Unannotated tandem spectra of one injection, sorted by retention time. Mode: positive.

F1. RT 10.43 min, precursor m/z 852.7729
strong (>30%): 852.7790
medium (5-30%): 550.4871 551.4933 552.4948 553.5005 577.5082 578.5118 579.5195 580.5255 581.5291
weak (<5%): 314.2765 315.2782 549.4852 554.5150 555.5176 575.5011 576.5060 604.5346 605.5381 606.5416 607.5453 835.7501

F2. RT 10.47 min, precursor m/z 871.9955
strong (>30%): 523.4680 537.4875 565.4979 573.4753 600.5056 601.5091
medium (5-30%): 184.0742 265.2626 339.2828 340.2870 537.4627 537.5112 547.4498 548.4772 549.4869 549.4957 550.4954 551.4714 551.4925 551.5100 572.5523 572.5944 574.4963 575.5015 576.5152 589.5260 591.5297 598.5659 599.4796 601.5312 603.5365 603.5554 629.5516 854.7310 854.8489
weak (<5%): 233.2250

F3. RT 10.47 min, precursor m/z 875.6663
strong (>30%): 575.4984 576.5017 577.5141 578.5170 601.5159 602.5185 603.5304 604.5323 858.7571
medium (5-30%): 263.2371 265.2530 313.2742 339.2895 340.2931 549.4863 550.4893 574.4888 630.5501 840.7485 872.9778
weak (<5%): 135.1176 237.2210 245.2262 266.2562 314.2780 551.5019 552.5045 573.4843 574.6606 606.5487 629.5458

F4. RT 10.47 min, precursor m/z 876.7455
strong (>30%): 575.5005 576.5037 577.5071 578.5189 579.5223 602.5195 603.5254 604.5350 605.5380
medium (5-30%): 339.2891 340.2932 550.4894 551.4935 601.5172 859.7614 873.9738
weak (<5%): 263.2366 264.2406 265.2513 266.2553 313.2734 314.2776 341.2965 549.4850 552.5037 574.4868 630.5494 631.5522 841.7506

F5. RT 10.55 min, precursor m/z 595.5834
strong (>30%): 595.5891
medium (5-30%): 59.0623 282.2811 310.3110 537.5300
weak (<5%): 281.2936 299.3090 309.3258 311.3053 311.3162 312.3131 327.3457 328.3364 329.3454 401.2164 536.6261

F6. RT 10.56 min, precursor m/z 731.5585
strong (>30%): 537.6141
medium (5-30%): 195.0353 536.6091 731.5610

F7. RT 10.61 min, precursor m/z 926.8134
strong (>30%): 603.5294 627.5299 926.8076
medium (5-30%): 271.2416 289.2525 339.2887 601.5159 605.5468 629.5467 653.5474 891.7745 909.7858
weak (<5%): 205.1947 265.2520 575.5001 577.5151 625.5163 655.5625 923.8400

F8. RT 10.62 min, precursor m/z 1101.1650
strong (>30%): 536.6085 907.7698
medium (5-30%): 907.8019 1101.1495
weak (<5%): 818.7460 906.7591 908.8002

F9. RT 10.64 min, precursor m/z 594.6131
strong (>30%): 310.3125 311.3143
medium (5-30%): 309.3269 327.3372 328.3399

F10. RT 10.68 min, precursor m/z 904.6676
strong (>30%): 603.5309 604.5336 605.5361
medium (5-30%): 577.5150 578.5206 579.5237 606.5524 607.5526 630.5511 631.5552 887.7919
weak (<5%): 265.2532 266.2565 339.2895 340.2930 576.5033 602.5192 629.5466 632.5657 633.5692 869.7809 901.9092

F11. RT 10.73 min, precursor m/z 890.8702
strong (>30%): 577.5147 589.5155 591.5286 603.5286 605.5449 617.5458
medium (5-30%): 265.2526 563.5005 565.5162 575.5008 593.1254 593.5394 619.5626 631.5624 873.7843 887.9545
weak (<5%): 327.2887 339.2888 592.5554

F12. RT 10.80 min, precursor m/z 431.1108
strong (>30%): 195.0356 237.0825
medium (5-30%): 116.9680 431.1155
weak (<5%): 134.9786

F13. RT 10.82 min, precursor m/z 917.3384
strong (>30%): 591.5300 603.5318 617.5469 618.5522
medium (5-30%): 565.5157 579.5316 589.5161 592.5338 593.5462 601.5120 604.5324 605.5450 606.5525 612.8830 615.5307 616.5342 619.5598 629.5480 630.5510 631.5614 643.5609 644.5638 899.7966 900.8058 917.3402
weak (<5%): 339.2851 577.5150 580.5367 590.5207 594.5484 613.8860 620.5628 632.5683 645.5727 881.7818 898.8933

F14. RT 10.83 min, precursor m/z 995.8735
strong (>30%): 995.8679
medium (5-30%): 59.0630 910.7869
weak (<5%): 116.1062 628.5439 696.6010 909.7928 935.7516 935.7766 936.7081 978.8387 978.8925 992.6405

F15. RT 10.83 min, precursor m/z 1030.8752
strong (>30%): 1030.8704
medium (5-30%): 195.0347 685.6089 1013.8433
weak (<5%): 116.9677 144.1014 196.0399 205.1911 293.2231 313.2788 603.5447 621.4935 631.5616 647.5028 649.5203 653.5412 653.5724 657.5780 679.5416 683.6048 705.5692 707.6014 709.6125 731.5884 731.6172 731.6481 733.5875 759.6202 909.7776 910.8105 948.7647 948.8200 970.7950 995.8115 1013.7361 1013.8971

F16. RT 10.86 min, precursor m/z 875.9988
strong (>30%): 575.5045 576.5036 604.5364
medium (5-30%): 577.5147 578.5233 601.5129 602.5196 603.5317 858.7646
weak (<5%): 265.2521 339.2906 550.4886 551.4980 552.5009 574.4888 591.5199 602.6164 605.5374 857.7712 858.7335 872.9655

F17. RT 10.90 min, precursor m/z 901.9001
strong (>30%): 578.5194 579.5268 601.5164 602.5186 603.5294 604.5345
medium (5-30%): 253.2545 339.2901 551.4982 564.6353 565.5162 576.5092 577.5157 581.1065 593.5482 619.5588 628.5347 630.5433 884.7737
weak (<5%): 263.2352 340.2895 575.5070 577.6797 580.5411 580.9019 609.5546 627.5319 629.5336 656.5616 866.7631 866.8167 901.8933

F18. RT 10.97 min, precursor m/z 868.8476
strong (>30%): 580.5368 581.5401
medium (5-30%): 579.5341
weak (<5%): 566.5220 567.5260 594.5497 595.5583

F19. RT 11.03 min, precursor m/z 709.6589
strong (>30%): 59.0632 709.6501
medium (5-30%): 89.0619 133.0867 177.1124 221.1391 409.3806 700.9297 701.4424
weak (<5%): 87.0461 102.0675 135.1004 175.0977 184.0771 195.0401 195.0579 199.1281 243.1511 265.1649 384.3628 384.3787 411.0332 441.2720 657.4233 692.3972 692.6386

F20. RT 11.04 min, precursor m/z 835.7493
strong (>30%): 835.7513
medium (5-30%): 535.4780 536.4731 550.4890 562.4868 563.4990 564.5049 576.5066 775.5920
weak (<5%): 59.0625 184.0689 347.2231 369.3527 370.3706 522.4534 537.4835 538.4968 547.4816 548.4603 548.4836 549.4896 561.4855 562.5228 575.4634 575.5029 577.5117 578.5280 589.5114 590.5219 591.5323 603.5436 604.5340 775.5572 776.5604 776.6088 818.7214

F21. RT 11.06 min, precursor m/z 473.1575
strong (>30%): 195.0363 237.0833
medium (5-30%): 116.9691 279.0928 473.1592
weak (<5%): 134.9780

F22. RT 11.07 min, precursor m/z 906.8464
strong (>30%): 577.5143 605.5445 607.5596 633.5764 906.8375
medium (5-30%): 549.4852 551.5004 579.5310 635.5950 661.6096 889.8159 903.9318
weak (<5%): 265.2527 267.2682 341.3042 521.4547 523.4681 603.6088 606.5737 607.1588

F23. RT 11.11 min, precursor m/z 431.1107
strong (>30%): 195.0359 237.0829
medium (5-30%): 116.9682 431.1097
weak (<5%): 134.9777

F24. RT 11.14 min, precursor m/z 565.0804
strong (>30%): 371.0545
medium (5-30%): 195.0352 310.9979 329.0073 565.0870
weak (<5%): 116.9692 268.9498 295.0017 353.0431

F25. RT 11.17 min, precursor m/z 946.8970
strong (>30%): 591.5328 647.5947 659.5956 673.6106
medium (5-30%): 549.4860 563.5022 577.5182 603.5328 605.5497 617.5485 619.5644 631.5627 633.5789 645.5795 661.6107 675.6259 687.6272 701.6393 929.8475
weak (<5%): 535.4706 565.5168 575.4984 589.5186 593.5503 621.5820 943.8376

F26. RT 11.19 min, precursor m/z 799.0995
strong (>30%): 217.0175 411.0452 605.0692
medium (5-30%): 524.4722 592.6710 799.1040
weak (<5%): 393.0335 525.4752 552.5027 553.5022 587.0602

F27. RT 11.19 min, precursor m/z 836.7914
strong (>30%): 537.4850 551.4996 563.4996 577.5149
medium (5-30%): 549.4833 565.5161 591.5299 592.6682
weak (<5%): 535.4688 579.5286

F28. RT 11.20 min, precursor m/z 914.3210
strong (>30%): 610.8700 914.3209
medium (5-30%): 609.8638 611.8726 612.8841 613.8911 829.7193
weak (<5%): 591.5278 591.5593 593.5839 601.5165 608.8510 608.8828 614.8881 641.5841 831.7330 855.7394 856.7249 911.3402

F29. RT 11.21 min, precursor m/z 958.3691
strong (>30%): 603.5300 659.5928 661.6085 687.6213
medium (5-30%): 547.4684 573.4835 575.4998 577.5139 601.5181 605.5449 607.5606 629.5500 631.5655 633.5775 635.5939 657.5798 685.6072 689.6428 941.8483 958.3694
weak (<5%): 59.0631 263.2350 339.2859 425.3960 715.6481 923.8313

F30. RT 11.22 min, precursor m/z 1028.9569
strong (>30%): 195.0366
medium (5-30%): 100.1141 116.9691 196.0401 592.6750
weak (<5%): 88.0778 855.7215

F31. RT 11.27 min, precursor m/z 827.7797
strong (>30%): 553.5078 554.5112 827.7740
medium (5-30%): 551.5001 552.5033
weak (<5%): 239.2364 524.4727 525.4780 526.4837 579.5370 581.5392 582.5414 592.6689 593.6724

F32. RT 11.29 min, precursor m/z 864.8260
strong (>30%): 565.5168 577.5174 591.5326
medium (5-30%): 551.5018 563.5010 579.5309 593.5668 605.5455
weak (<5%): 537.4866 549.4852 847.7731

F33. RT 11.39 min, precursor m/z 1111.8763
strong (>30%): 195.0365 1111.8765
medium (5-30%): 883.7653 965.8327
weak (<5%): 116.9677 857.7672 871.7694 875.7661 917.7545 953.8499 965.8582 966.8470 1029.8800 1067.6853

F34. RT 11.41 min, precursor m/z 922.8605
strong (>30%): 922.8663
medium (5-30%): 537.4855 621.5782 635.5924 649.6084 663.6241 677.6440
weak (<5%): 88.0766 509.4525 523.4681 551.5032 565.5192 577.5167 579.5269 593.5469 607.5629 691.6586 905.7601

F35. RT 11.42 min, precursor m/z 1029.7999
strong (>30%): 195.0359 871.7714
medium (5-30%): 116.9685
weak (<5%): 59.0627 579.5344

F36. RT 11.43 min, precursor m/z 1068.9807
strong (>30%): 1068.9808
medium (5-30%): 874.7800
weak (<5%): 100.1124 195.0363 217.0167 871.7760 872.7639 873.7684 1008.6916 1051.9064 1065.5336

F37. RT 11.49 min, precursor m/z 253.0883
strong (>30%): 59.0632 116.9685 195.0359
medium (5-30%): 134.9784 253.0889
weak (<5%): 88.9378 114.9527 152.9891 193.0022

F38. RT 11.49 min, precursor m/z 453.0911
strong (>30%): 259.0635
medium (5-30%): 217.0183 453.0889

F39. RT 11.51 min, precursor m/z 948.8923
strong (>30%): 948.8873
medium (5-30%): 549.4830 563.5001 649.6080 663.6263 675.6221 677.6396
weak (<5%): 59.0634 100.1132 535.4689 577.5167 591.5346 603.5314 647.5941 649.5134 661.6110 689.6386 691.6604 703.6580 945.8318

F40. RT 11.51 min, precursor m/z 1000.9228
strong (>30%): 701.6387 1000.9186
medium (5-30%): 589.5164 603.5305 703.6591 715.6533
weak (<5%): 575.5013 591.5287 601.5125 615.5296 617.5475 629.5404 673.6112 675.6215 687.6256 689.6413 699.6333 713.6381 727.6552 729.6735 983.8918

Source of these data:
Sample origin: Homo sapiens
Strain: Huh-7
Material: cultured liver cells
Method: positive mode QTOF
Study: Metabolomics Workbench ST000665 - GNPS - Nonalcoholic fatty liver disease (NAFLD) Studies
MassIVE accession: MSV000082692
